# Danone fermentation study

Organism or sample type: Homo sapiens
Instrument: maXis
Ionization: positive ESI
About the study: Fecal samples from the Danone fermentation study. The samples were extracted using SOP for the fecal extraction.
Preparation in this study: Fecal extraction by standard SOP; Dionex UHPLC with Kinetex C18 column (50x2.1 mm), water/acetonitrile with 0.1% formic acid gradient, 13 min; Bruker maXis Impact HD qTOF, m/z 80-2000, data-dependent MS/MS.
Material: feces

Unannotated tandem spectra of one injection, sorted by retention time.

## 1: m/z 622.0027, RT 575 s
strong (>30%): 99.1199 117.1368 175.1987 247.9236 267.2790 302.3229 380.3921 438.4569 447.4632 505.5288 618.9780 619.3150 619.6038 619.6487

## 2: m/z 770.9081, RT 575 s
strong (>30%): 572.7579 590.7781 591.7738 752.8829 753.9111
medium (5-30%): 87.0769 101.1078 135.1523 157.1788 175.2010 503.5141 573.7762 767.8446 767.8738

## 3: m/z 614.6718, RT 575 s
strong (>30%): 81.0604 87.0790 108.1264 117.1351 157.1805 175.1995 186.1934 215.2271 447.4673 611.6222 612.1318 612.6415
medium (5-30%): 137.1586 195.2226

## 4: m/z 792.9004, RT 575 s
strong (>30%): 792.8975
medium (5-30%): 101.1094 117.1373 215.2488 385.3643 789.8716 790.3522 790.8391
weak (<5%): 87.0803 157.1888 427.4345 747.7763 788.8322 790.7659

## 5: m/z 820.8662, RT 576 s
strong (>30%): 764.8222 818.8878 820.8714
medium (5-30%): 101.1083 115.1194 157.1805 764.4904 765.1544 797.8564 798.3574 816.8216 816.8748 817.9450 818.3835

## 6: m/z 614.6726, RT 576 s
strong (>30%): 87.0765 99.1201 108.1271 117.1359 166.1906 175.1999 186.1938 215.2305 233.2551 331.3226 389.3922 447.4631 611.6232 612.1227

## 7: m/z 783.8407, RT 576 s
strong (>30%): 87.0762 175.1988 781.5026 781.8501 782.1760
medium (5-30%): 81.0621 99.1197 157.1826 383.7471 445.4028 499.4479 779.8290 780.5174 780.8261

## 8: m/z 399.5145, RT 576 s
strong (>30%): 97.1077 98.1065 109.1445 133.1361 138.1170 141.1076 161.1899 186.0290 187.2280 231.2671 260.9647 265.2533 380.4639 397.4487

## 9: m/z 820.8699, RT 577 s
strong (>30%): 818.3924 818.8927 820.8645
medium (5-30%): 99.1190 101.1323 117.1348 157.1815 764.4827 764.8220 765.1512 765.4828 797.8529 816.8755 817.9055

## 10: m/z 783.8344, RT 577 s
strong (>30%): 783.8334
medium (5-30%): 81.0602 87.0786 101.1146 117.1331 175.1984 203.2043 526.0596 735.7628 779.8663 780.9181 781.5208 781.8275 782.1908

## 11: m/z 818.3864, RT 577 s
strong (>30%): 764.4822 764.8149 814.8524 815.3492 815.8724 816.3703 818.3851
medium (5-30%): 99.1173 157.1818 765.1379 765.4838 797.8589 798.8468 816.8781

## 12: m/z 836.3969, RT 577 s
strong (>30%): 836.3972
medium (5-30%): 81.0613 99.1181 117.1324 157.1856 175.2002 337.2323 583.6258 783.8401 784.1753 784.5103 833.4119 833.8481 833.9358

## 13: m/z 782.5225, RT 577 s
strong (>30%): 87.0751 117.1379 175.1955 186.1991 325.3393 447.4583 524.5435 561.5837 778.8378 779.8207 779.8524 780.5255 780.8630 782.5190

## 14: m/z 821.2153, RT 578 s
strong (>30%): 818.2281 818.7330 821.2117
medium (5-30%): 108.1076 117.1134 157.1521 235.2057 764.3361 764.6749 765.0144 765.3335 798.6948 817.7260 819.2296

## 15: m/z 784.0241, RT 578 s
strong (>30%): 782.3664 784.0223
medium (5-30%): 87.0601 99.0989 200.1543 229.1864 438.3700 496.4306 501.3804 780.6870 780.7315 781.3647 781.6833 782.0314

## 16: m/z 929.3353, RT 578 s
strong (>30%): 929.3388
medium (5-30%): 87.0600 117.1144 389.3258 447.3782 505.4294 563.4894 621.5392 679.5872 737.6400 795.7023 853.7573 908.2947 927.3792

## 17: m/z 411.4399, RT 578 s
strong (>30%): 411.4387
medium (5-30%): 97.1156 109.1209 175.1410 177.1955 229.2032
weak (<5%): 83.0639 111.1397 135.1382 161.1240 223.1321 275.3244 353.3337 409.3164

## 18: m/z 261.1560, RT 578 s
strong (>30%): 192.9102 210.9162 215.9164 227.0036 233.9301

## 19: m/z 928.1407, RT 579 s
strong (>30%): 87.0449 117.0912 447.2945 908.1160 928.1505
medium (5-30%): 389.2490 505.3435 621.4169 679.4567 737.5117 795.5370 853.5820 907.6155 908.6196

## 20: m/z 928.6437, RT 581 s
strong (>30%): 87.0442 928.6473
medium (5-30%): 81.0324 117.0899 175.1305 203.1240 371.2447 795.5375 907.6135 908.1165 908.6182 925.6637 926.1851 926.6941

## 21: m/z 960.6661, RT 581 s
strong (>30%): 960.6663
medium (5-30%): 337.0998 792.6032 957.6654 958.1943 958.6862
weak (<5%): 157.1184 186.1230 505.3328 738.5065 874.1061 930.6365 931.6371 957.9825

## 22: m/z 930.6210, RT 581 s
strong (>30%): 930.6218
medium (5-30%): 87.0438 907.6151 908.1195 928.1435 928.6483
weak (<5%): 117.0902 878.5984 879.0967 908.6187 909.1218 926.1686 926.6607 927.6964

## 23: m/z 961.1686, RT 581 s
strong (>30%): 959.6600 961.1708
medium (5-30%): 853.5927 957.1823 957.6660 958.1918 958.6934 959.1841
weak (<5%): 87.0440 233.1766 447.2966 563.3774 621.4304 957.9997

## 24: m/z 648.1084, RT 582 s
strong (>30%): 337.1044 648.1058
medium (5-30%): 186.1278 267.1812 338.1111 361.2318 645.4658 645.5142 646.4297 646.4686
weak (<5%): 117.0925 248.1644 438.2928 505.3324

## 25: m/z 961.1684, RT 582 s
strong (>30%): 961.1718
medium (5-30%): 957.6745 958.1917 958.6888 959.1931 959.6595
weak (<5%): 87.0437 255.1509 447.2944 505.3324 679.4496 737.4993 795.5400 957.1642

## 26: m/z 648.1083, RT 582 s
strong (>30%): 337.1032 648.1075
medium (5-30%): 81.0308 117.0904 338.1080 645.4924 646.5150
weak (<5%): 186.1249 233.1709 267.1756 505.3336 563.3714 621.4116 646.4233

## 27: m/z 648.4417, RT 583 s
strong (>30%): 337.1039 648.4419
medium (5-30%): 117.0916 186.1241 244.1659 338.1077
weak (<5%): 99.0800 215.1457 233.1728 247.8291 267.1785 447.2905 646.4601 646.9283

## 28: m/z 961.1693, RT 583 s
strong (>30%): 961.1712
medium (5-30%): 958.1925 958.6925 959.1880 959.6650
weak (<5%): 175.1336 563.3763 679.4564 737.5099 795.5467 957.1835 957.3219 957.6815 957.9942

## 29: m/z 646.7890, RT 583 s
strong (>30%): 337.1050
medium (5-30%): 81.0314 99.0798 117.0904 175.1341 244.1652 305.8744 338.1123 371.2407 389.2524 447.2953 545.3705 563.3808 608.4282

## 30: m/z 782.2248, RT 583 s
strong (>30%): 87.0446 780.5602 782.2194
medium (5-30%): 99.0796 117.0915 175.1319 244.1654 248.1616 409.2670 496.3282 621.4200 737.5016 778.5381 779.5212

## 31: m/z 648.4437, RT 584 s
strong (>30%): 337.1044 648.4432
medium (5-30%): 117.0914 338.1098 646.4515
weak (<5%): 115.0739 175.1329 186.1262 215.1468 247.8296 305.8736 325.2155 447.2921 608.4235

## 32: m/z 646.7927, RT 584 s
strong (>30%): 337.1042
medium (5-30%): 81.0313 99.0802 115.0752 186.1185 247.8331 267.1762 305.8724 325.2170 389.2527 447.2946 467.3142 621.4163 646.8010

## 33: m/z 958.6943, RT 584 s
strong (>30%): 958.6922
medium (5-30%): 115.0743 117.0914 447.2927 505.3308 563.3777 621.4241 679.4595 737.5026 795.5493 796.5520 956.2023 957.1087 957.1887

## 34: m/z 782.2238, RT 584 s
strong (>30%): 87.0448 305.8742 438.2823 737.5052 782.2275
medium (5-30%): 291.2238 408.2615 447.2962 467.3062 525.3469 554.8752 612.4111 679.4667 779.5551

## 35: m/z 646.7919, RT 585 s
strong (>30%): 337.1040
medium (5-30%): 81.0317 117.0905 175.1329 186.1213 215.1497 233.1741 244.1667 247.8330 267.1799 273.1840 305.8712 447.2921 646.7909

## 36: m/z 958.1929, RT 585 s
strong (>30%): 117.0918 737.5032 795.5508 958.1879
medium (5-30%): 175.1345 389.2466 447.2939 505.3397 563.3759 621.4196 679.4608 853.5915 911.6331 956.2174

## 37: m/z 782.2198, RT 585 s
strong (>30%): 496.3286 782.2253
medium (5-30%): 87.0446 99.0805 117.0913 389.2574 402.9471 447.2935 525.3464 679.4600 737.5035 779.5739 780.2382 780.5671

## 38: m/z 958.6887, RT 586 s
strong (>30%): 958.6907
medium (5-30%): 117.0911 233.1722 389.2565 447.2947 505.3308 563.3727 621.4153 737.4954 795.5439 853.5869 911.6371 956.2355 957.1658

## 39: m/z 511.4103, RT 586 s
strong (>30%): 142.9380 254.2484 508.5806 509.5839 511.4055
medium (5-30%): 123.1136 245.1384 255.2493 281.3007 282.2765 310.0401 458.3787 493.3817 509.4951

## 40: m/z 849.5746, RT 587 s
strong (>30%): 849.5817
medium (5-30%): 81.0320 157.1190 206.1360 677.5187 678.5166 845.0776 845.5942 846.0845 846.5760 846.9131 847.0967 847.6039
weak (<5%): 337.1078

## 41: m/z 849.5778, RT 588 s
strong (>30%): 847.0924 849.5757
medium (5-30%): 677.5158 678.5123 679.4865 679.5171 798.0662 826.5688 827.0778 827.5615 845.5889 845.6599 846.5872 847.6086

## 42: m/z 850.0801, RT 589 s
strong (>30%): 847.5890 850.0810
medium (5-30%): 87.0427 99.0793 215.1660 233.1710 678.5214 679.5069 827.0856 846.6094 847.0964 847.2496 847.6624 848.1117

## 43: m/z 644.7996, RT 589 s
strong (>30%): 117.0902 175.1322 186.1232 247.8271 248.1669 267.1771 351.2251 389.2514 438.2866 447.2923 467.3080 467.8144 505.3361 563.3748

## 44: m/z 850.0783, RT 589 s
strong (>30%): 847.0992 847.5960 850.0732
medium (5-30%): 157.1214 206.1399 235.1607 678.5167 679.5343 805.5204 846.1022 846.5969 847.2768 847.6886 848.1028

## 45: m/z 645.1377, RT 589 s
strong (>30%): 117.0916 175.1329 186.1270 233.1747 247.8279 267.1768 389.2564 409.2671 438.2924 438.7968 447.2911 505.3318 563.3715 621.4167

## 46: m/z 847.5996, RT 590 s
strong (>30%): 677.5114 843.5602 844.0623 844.5835 845.0775 845.5846
medium (5-30%): 87.0430 99.0817 678.5204 679.5242 680.5273 681.5383 827.0779 846.0839

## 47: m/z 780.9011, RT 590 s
strong (>30%): 99.0796 117.0913 305.8718 325.2150 438.2873 447.2921 467.3072 496.3279 496.8358 505.3296 525.8534 554.3705 583.3927 737.5013

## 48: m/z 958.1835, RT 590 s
strong (>30%): 958.1874
medium (5-30%): 87.0436 117.0929 175.1350 389.2480 447.2919 505.3312 563.3735 621.4210 679.4659 737.5073 795.5461 853.5855 937.1551

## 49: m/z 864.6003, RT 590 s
strong (>30%): 860.9178 864.5970
medium (5-30%): 99.0790 117.0904 233.1699 235.1671 302.2075 365.1483 860.5833 861.2621 861.5862 861.8824 862.1274 862.6308

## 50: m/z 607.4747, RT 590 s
strong (>30%): 604.4182 605.3892 607.4688
medium (5-30%): 101.0689 191.9035 325.2177 337.0968 411.2852 544.6058 570.3421 603.4033 604.1002 605.4299 605.5303

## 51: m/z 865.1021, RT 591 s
strong (>30%): 865.1054
medium (5-30%): 159.1387 233.1752 235.1595 244.1647 365.1376 786.0250 860.9060 861.2774 861.6285 862.1116 862.6306 863.1240 863.5953

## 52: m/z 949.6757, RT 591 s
strong (>30%): 87.0446 117.0906 175.1331 233.1739 244.1650 273.1873 389.2674 563.3765 621.4140 679.4598 737.5059 738.5072 795.5480 945.6518

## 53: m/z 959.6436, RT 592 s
strong (>30%): 957.6650 959.6428
medium (5-30%): 87.0439 936.6367 937.1409 957.1677
weak (<5%): 563.3706 679.4586 737.5013 795.5416 937.6442 955.7019 956.2133 956.7015

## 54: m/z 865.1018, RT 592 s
strong (>30%): 862.6228 865.1016
medium (5-30%): 99.0821 117.0900 234.1780 255.2307 429.2708 860.9047 860.9454 861.2435 861.5850 861.7120 862.1314 863.1144

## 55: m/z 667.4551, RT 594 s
strong (>30%): 667.4547
medium (5-30%): 117.0906 215.1454 233.1812 282.2843 365.1377 499.3792 652.6251 664.4537 665.1359 665.4597 665.5538
weak (<5%): 247.8344 267.1793

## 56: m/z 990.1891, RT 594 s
strong (>30%): 988.6808 990.1861
medium (5-30%): 117.0929 365.1468 564.3892 960.1591 960.6700 961.1592 961.6821 986.2057 986.7014 987.2048 987.7209 988.2170

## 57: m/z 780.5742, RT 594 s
strong (>30%): 87.0431 175.1322 233.1748 389.2547 438.2883 467.3096 467.8049 496.3305 505.3327 525.3492 554.3707 621.4181 679.4608 737.5026

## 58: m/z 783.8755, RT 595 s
strong (>30%): 783.8755
medium (5-30%): 781.8891 782.2222
weak (<5%): 87.0442 99.0787 117.0907 175.1320 344.9016 363.9151 389.2600 438.2847 447.2934 525.3469 621.4243

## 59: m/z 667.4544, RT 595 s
strong (>30%): 667.4561
medium (5-30%): 117.0912 282.2790 365.1376 429.2859 447.2921 665.7980
weak (<5%): 185.1169 233.1724 302.2117 305.8719 331.2303 385.2306 621.4238

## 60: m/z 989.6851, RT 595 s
strong (>30%): 989.6885
medium (5-30%): 337.1081 986.6981 987.2056 987.7192
weak (<5%): 81.0291 87.0420 115.0765 233.1769 505.3286 879.1224 960.1321 986.1970 987.5208
